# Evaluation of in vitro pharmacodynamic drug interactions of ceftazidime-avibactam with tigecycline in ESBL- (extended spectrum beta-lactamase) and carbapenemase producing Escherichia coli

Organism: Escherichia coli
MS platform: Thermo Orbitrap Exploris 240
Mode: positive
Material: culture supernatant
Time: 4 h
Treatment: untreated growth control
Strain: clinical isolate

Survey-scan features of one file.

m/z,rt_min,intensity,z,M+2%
318.202,1.03,1.4e6,-,-
366.179,1.03,1.2e6,1,-
681.451,1.03,9.0e5,1,-
246.183,1.03,6.7e5,-,-
435.257,1.03,6.5e5,-,-
677.420,1.03,6.1e5,-,-
268.129,1.03,5.6e5,-,-
326.207,1.05,3.9e6,1,-
332.218,1.05,3.4e6,-,-
199.144,1.05,2.3e6,-,-
631.438,1.05,1.0e6,1,-
653.421,1.05,7.9e5,1,-
641.422,1.05,7.7e5,-,-
665.420,1.05,6.2e5,1,-
338.205,1.06,2.4e6,1,-
354.179,1.06,1.5e6,-,-
336.191,1.06,1.4e6,1,-
263.142,1.06,7.4e5,-,-
314.207,1.08,3.5e6,1,-
243.189,1.08,5.6e5,-,-
137.107,1.09,5.4e5,-,-
461.243,1.09,5.2e5,-,-
72.081,1.13,2.3e6,-,-
120.081,1.13,1.2e6,-,-
544.370,1.13,7.1e5,1,-
88.112,1.14,7.3e5,-,-
155.081,1.17,1.6e6,1,-
118.086,1.19,2.9e6,-,-
154.086,1.19,2.6e6,-,-
90.055,1.22,2.2e6,-,-
132.065,1.25,1.8e6,1,-
104.070,1.33,1.2e6,-,-
226.155,1.33,6.3e5,-,-
154.086,1.37,4.3e6,-,-
252.147,1.39,7.8e5,-,-
304.300,1.40,3.6e6,-,-
299.233,1.40,5.7e5,-,-
354.238,1.42,9.9e5,1,-
144.982,1.42,7.7e5,-,-
347.232,1.42,6.1e5,-,-
315.227,1.43,1.2e6,-,-
340.223,1.45,4.4e6,1,-
370.270,1.45,2.3e6,1,-
341.207,1.45,7.6e5,1,-
228.170,1.45,5.3e5,-,-
362.205,1.45,5.1e5,-,-
297.217,1.46,1.8e6,1,-
380.254,1.46,6.2e5,-,-
301.212,1.48,2.9e6,1,-
327.191,1.48,1.5e6,1,-
400.280,1.48,5.8e5,1,-
283.201,1.48,5.4e5,-,-
154.086,1.49,5.4e6,1,-
398.228,1.49,5.2e5,-,-
356.254,1.51,3.4e6,1,-
195.113,1.51,2.3e6,-,-
365.185,1.51,1.5e6,-,-
147.113,1.51,9.0e5,-,-
305.303,1.51,7.6e5,1,-
344.244,1.51,5.2e5,-,-
144.102,1.52,4.6e6,-,-
287.196,1.52,3.6e6,1,-
325.175,1.52,2.3e6,-,-
467.322,1.52,1.4e6,-,-
112.112,1.52,9.1e5,-,-
386.265,1.52,7.7e5,-,-
315.173,1.52,5.4e5,-,-
317.185,1.52,5.1e5,-,-
331.201,1.54,4.5e6,1,-
368.254,1.54,4.2e6,1,-
102.055,1.54,8.1e5,-,-
239.149,1.54,7.3e5,-,-
339.170,1.54,7.1e5,-,-
192.102,1.56,5.8e6,-,-
172.043,1.56,5.8e6,-,-
191.154,1.56,4.1e6,-,-
243.170,1.56,4.1e6,1,-
261.123,1.56,3.1e6,-,-
323.142,1.56,2.7e6,-,-
202.086,1.56,2.0e6,-,-
363.228,1.56,1.8e6,-,-
311.160,1.56,1.5e6,-,-
294.181,1.56,1.5e6,-,-
297.087,1.56,1.5e6,-,-
359.160,1.56,1.3e6,-,-
453.307,1.56,1.2e6,1,-
181.133,1.56,1.0e6,-,-
167.081,1.56,9.5e5,-,-
397.212,1.56,8.7e5,-,-
372.249,1.56,8.4e5,-,-
349.212,1.56,7.5e5,-,-
335.196,1.56,7.3e5,-,-
277.154,1.56,6.8e5,-,-
195.122,1.56,6.2e5,-,-
179.154,1.56,5.8e5,-,-
295.162,1.56,5.7e5,-,-
213.123,1.57,4.7e6,-,-
178.068,1.57,4.7e6,-,-
274.274,1.57,2.5e6,-,-
165.138,1.57,1.9e6,-,-
273.181,1.57,1.7e6,1,-
358.233,1.57,1.6e6,-,-
288.289,1.57,1.1e6,-,-
370.233,1.57,1.0e6,-,-
319.169,1.57,6.1e5,-,-
148.112,1.57,5.8e5,-,-
163.123,1.59,1.4e6,-,-
230.248,1.59,5.9e5,-,-
246.243,1.60,3.9e6,-,-
373.197,1.60,1.2e6,1,-
171.113,1.60,7.9e5,-,-
86.060,1.60,7.3e5,-,-
378.201,1.60,5.6e5,-,-
120.065,1.62,2.1e6,-,-
603.359,1.63,2.5e6,1,-
243.149,1.63,2.0e6,1,-
381.163,1.63,2.0e6,-,-
170.117,1.63,2.0e6,-,-
280.165,1.63,1.8e6,1,-
397.137,1.63,1.5e6,1,-
341.170,1.63,1.2e6,-,-
686.396,1.63,7.1e5,-,-
271.165,1.65,3.3e6,1,-
243.170,1.65,2.9e6,-,-
329.207,1.65,2.2e6,-,-
515.343,1.65,1.5e6,-,-
501.328,1.65,1.4e6,-,-
279.132,1.65,1.1e6,-,-
239.139,1.65,1.1e6,-,-
501.291,1.65,6.3e5,-,-
140.070,1.65,5.3e5,-,-
340.223,1.66,6.5e6,1,-
257.149,1.66,4.6e6,1,-
416.239,1.66,2.1e6,-,-
363.191,1.66,1.5e6,-,-
420.249,1.66,1.1e6,-,-
589.379,1.66,1.0e6,-,-
386.228,1.68,6.7e6,-,-
183.091,1.68,6.4e6,-,-
291.134,1.68,6.2e6,-,-
552.339,1.68,4.7e6,-,-
315.191,1.68,4.3e6,-,-
343.186,1.68,3.7e6,-,-
344.218,1.68,3.7e6,1,-
370.197,1.68,3.5e6,-,-
338.207,1.68,3.4e6,-,-
158.117,1.68,2.9e6,-,-
345.202,1.68,2.9e6,-,-
600.360,1.68,2.6e6,-,-
330.202,1.68,2.5e6,-,-
349.175,1.68,2.5e6,-,-
414.260,1.68,2.2e6,-,-
293.149,1.68,2.2e6,-,-
347.196,1.68,2.2e6,-,-
208.097,1.68,2.1e6,-,-
312.191,1.68,2.1e6,1,-
402.223,1.68,2.1e6,-,-
326.171,1.68,2.0e6,-,-
305.149,1.68,2.0e6,-,-
172.097,1.68,2.0e6,-,-
329.170,1.68,1.8e6,-,-
411.260,1.68,1.8e6,-,-
377.170,1.68,1.8e6,-,-
404.218,1.68,1.7e6,-,-
313.176,1.68,1.7e6,-,-
346.176,1.68,1.6e6,-,-
337.176,1.68,1.6e6,-,-
371.229,1.68,1.6e6,-,-
400.244,1.68,1.5e6,-,-
331.186,1.68,1.4e6,-,-
379.186,1.68,1.3e6,-,-
323.160,1.68,1.3e6,-,-
285.181,1.68,1.2e6,-,-
372.191,1.68,1.1e6,-,-
283.165,1.68,1.0e6,-,-
385.244,1.68,1.0e6,-,-
398.228,1.68,1.0e6,-,-
386.207,1.68,1.0e6,-,-
430.254,1.68,9.6e5,-,-
358.176,1.68,8.9e5,-,-
442.254,1.68,8.7e5,-,-
418.198,1.68,8.6e5,-,-
214.107,1.68,8.4e5,-,-
450.223,1.68,8.4e5,-,-
384.213,1.68,8.4e5,-,-
249.123,1.68,8.3e5,-,-
254.150,1.68,8.2e5,-,-
169.097,1.68,8.2e5,-,-
365.207,1.68,8.0e5,-,-
319.165,1.68,7.9e5,-,-
325.176,1.68,7.8e5,-,-
305.170,1.68,7.5e5,-,-
264.142,1.68,6.9e5,-,-
354.202,1.68,6.9e5,-,-
478.254,1.68,6.8e5,-,-
299.160,1.68,6.8e5,-,-
298.176,1.68,6.8e5,-,-
464.238,1.68,6.6e5,-,-
273.127,1.68,6.6e5,-,-
270.181,1.68,6.6e5,-,-
284.160,1.68,6.0e5,-,-
394.175,1.68,6.0e5,-,-
156.102,1.68,5.7e5,-,-
311.160,1.68,5.2e5,-,-
360.191,1.69,6.8e6,1,-
324.191,1.69,6.0e6,-,-
72.081,1.69,5.7e6,-,-
225.123,1.69,5.6e6,1,-
328.186,1.69,4.4e6,-,-
211.108,1.69,4.2e6,-,-
247.111,1.69,4.1e6,-,-
390.202,1.69,4.0e6,-,-
201.123,1.69,3.9e6,-,-
295.111,1.69,3.6e6,-,-
150.058,1.69,3.6e6,-,-
261.090,1.69,3.1e6,-,-
272.103,1.69,2.8e6,-,-
183.113,1.69,2.7e6,-,-
277.154,1.69,2.3e6,-,-
290.113,1.69,2.3e6,-,-
413.239,1.69,2.1e6,-,-
372.213,1.69,2.0e6,-,-
570.349,1.69,1.8e6,-,-
572.365,1.69,1.8e6,1,-
782.501,1.69,1.8e6,-,-
600.396,1.69,1.7e6,-,-
235.108,1.69,1.7e6,-,-
364.184,1.69,1.7e6,-,-
365.170,1.69,1.6e6,-,-
408.213,1.69,1.5e6,-,-
228.134,1.69,1.4e6,-,-
187.108,1.69,1.3e6,-,-
310.212,1.69,1.2e6,-,-
519.245,1.69,1.2e6,-,-
157.097,1.69,1.1e6,-,-
231.113,1.69,1.1e6,-,-
97.039,1.69,1.1e6,-,-
233.095,1.69,1.0e6,-,-
380.158,1.69,9.6e5,-,-
287.160,1.69,9.4e5,-,-
657.417,1.69,9.1e5,-,-
337.223,1.69,8.5e5,-,-
228.416,1.69,8.3e5,-,-
182.081,1.69,7.9e5,-,-
84.043,1.69,7.1e5,-,-
592.345,1.69,7.1e5,-,-
115.086,1.69,7.0e5,-,-
129.102,1.69,6.9e5,-,-
397.244,1.69,6.9e5,-,-
399.224,1.69,6.8e5,-,-
634.380,1.69,6.1e5,-,-
412.223,1.71,6.7e6,1,-
181.097,1.71,6.2e6,-,-
489.273,1.71,3.6e6,1,-
620.364,1.71,3.5e6,1,-
229.118,1.71,2.5e6,-,-
685.449,1.71,2.3e6,-,-
683.433,1.71,2.1e6,-,-
126.055,1.71,2.1e6,-,-
443.323,1.71,2.0e6,-,-
552.375,1.71,1.8e6,-,-
455.322,1.71,1.7e6,-,-
669.417,1.71,1.7e6,-,-
60.044,1.71,1.6e6,-,-
618.351,1.71,1.2e6,-,-
482.297,1.71,1.1e6,-,-
150.091,1.71,8.2e5,-,-
106.050,1.71,5.8e5,-,-
452.276,1.71,5.8e5,-,-
185.092,1.72,6.7e6,-,-
276.134,1.72,1.6e6,-,-
406.197,1.74,5.2e6,1,-
227.102,1.74,4.4e6,1,-
209.092,1.74,2.9e6,-,-
171.149,1.74,1.5e6,-,-
169.133,1.74,9.3e5,-,-
303.155,1.74,9.1e5,-,-
330.229,1.74,6.2e5,-,-
382.139,1.75,3.6e6,1,-
782.537,1.75,2.4e6,1,-
784.553,1.75,2.0e6,1,-
672.473,1.75,1.5e6,-,-
364.129,1.75,1.1e6,-,-
655.438,1.75,1.1e6,-,-
650.375,1.75,8.9e5,-,-
683.469,1.75,7.9e5,1,-
263.150,1.75,7.6e5,-,-
226.119,1.75,5.2e5,-,-
768.522,1.77,2.3e6,1,-
881.605,1.77,1.5e6,1,13
643.438,1.77,1.4e6,-,-
383.229,1.77,5.4e5,-,-
626.317,1.77,5.1e5,-,-
290.113,1.78,1.4e6,-,-
560.401,1.78,1.3e6,1,-
129.066,1.78,8.3e5,-,-
351.155,1.78,6.7e5,-,-
192.102,1.82,1.2e6,-,-
516.339,1.82,8.0e5,1,-
483.260,1.82,7.4e5,-,-
360.159,1.83,5.3e6,1,6
272.160,1.83,2.5e6,1,-
604.336,1.83,2.0e6,1,-
227.081,1.83,1.8e6,1,-
175.108,1.83,6.5e5,-,-
71.085,1.83,6.3e5,-,-
218.102,1.85,2.4e6,-,-
510.328,1.85,1.6e6,-,-
179.118,1.85,1.3e6,-,-
167.118,1.85,9.7e5,-,-
122.073,1.86,1.6e6,-,-
489.274,1.86,1.0e6,1,-
236.113,1.86,7.5e5,-,-
267.170,1.86,6.3e5,-,-
125.107,1.86,5.2e5,-,-
137.107,1.88,2.2e6,-,-
101.107,1.88,1.9e6,-,-
120.081,1.88,1.4e6,-,-
245.177,1.88,1.1e6,-,-
400.255,1.88,1.1e6,-,-
352.132,1.88,5.2e5,-,-
473.275,1.89,2.4e6,1,-
463.289,1.89,2.4e6,1,-
323.139,1.89,1.9e6,-,-
195.076,1.89,1.5e6,-,-
459.260,1.89,1.3e6,-,-
479.263,1.89,1.2e6,1,-
149.107,1.89,1.2e6,-,-
212.103,1.89,1.1e6,-,-
602.285,1.89,9.9e5,-,-
378.149,1.89,9.8e5,-,-
350.207,1.89,6.8e5,-,-
631.438,1.89,5.8e5,-,-
541.406,1.89,5.6e5,-,-
511.332,1.89,5.1e5,-,-
105.070,1.91,4.8e6,1,-
122.096,1.91,4.3e6,1,-
302.113,1.91,2.0e6,1,-
756.522,1.91,9.1e5,1,-
564.302,1.91,7.2e5,-,-
434.239,1.91,6.4e5,-,-
429.234,1.91,5.9e5,-,-
615.407,1.91,5.7e5,-,-
320.124,1.92,5.4e6,1,-
590.329,1.92,9.1e5,1,-
378.238,1.94,1.1e6,-,-
691.449,1.94,9.0e5,-,-
87.100,1.94,5.8e5,-,-
245.149,1.96,5.8e6,1,-
227.102,1.96,3.5e6,1,-
582.312,1.96,1.1e6,1,-
492.289,1.96,8.3e5,-,-
519.244,1.96,7.2e5,1,-
503.216,1.96,5.5e5,-,-
469.229,1.96,5.3e5,-,-
584.364,1.97,4.3e6,1,-
340.186,1.97,3.9e6,1,-
507.242,1.97,1.1e6,-,-
175.086,1.97,8.7e5,-,-
113.107,1.97,6.2e5,-,-
558.349,1.97,5.7e5,-,-
360.212,1.99,1.6e6,1,-
487.312,1.99,1.2e6,-,-
315.210,1.99,8.8e5,-,-
201.160,1.99,8.3e5,-,-
681.417,1.99,8.0e5,1,-
568.333,1.99,6.0e5,-,-
471.244,2.00,2.6e6,1,-
120.081,2.02,1.7e6,-,-
473.296,2.02,9.9e5,1,-
305.170,2.02,8.0e5,-,-
346.233,2.02,5.6e5,-,-
586.381,2.03,2.1e6,1,-
226.118,2.03,7.4e5,-,-
247.144,2.03,5.9e5,-,-
684.436,2.03,5.3e5,-,-
440.181,2.05,1.7e6,1,-
273.127,2.05,1.3e6,-,-
371.207,2.05,8.5e5,-,-
298.176,2.05,8.3e5,-,-
97.076,2.05,6.6e5,-,-
321.111,2.05,6.0e5,-,-
659.469,2.06,4.5e6,1,11
344.265,2.06,2.3e6,-,-
323.139,2.06,1.6e6,1,-
339.166,2.06,9.7e5,-,-
160.108,2.06,6.2e5,-,-
146.081,2.06,5.5e5,-,-
594.396,2.08,5.4e6,1,8
671.469,2.08,4.1e6,-,-
588.432,2.08,3.9e6,1,-
366.236,2.08,3.8e6,1,-
165.102,2.08,1.4e6,1,-
622.416,2.08,1.2e6,1,-
344.236,2.08,8.2e5,-,-
725.456,2.08,7.6e5,-,-
679.437,2.08,6.2e5,1,-
76.389,2.08,5.9e5,-,-
574.417,2.10,3.7e6,1,-
709.482,2.10,3.2e6,1,-
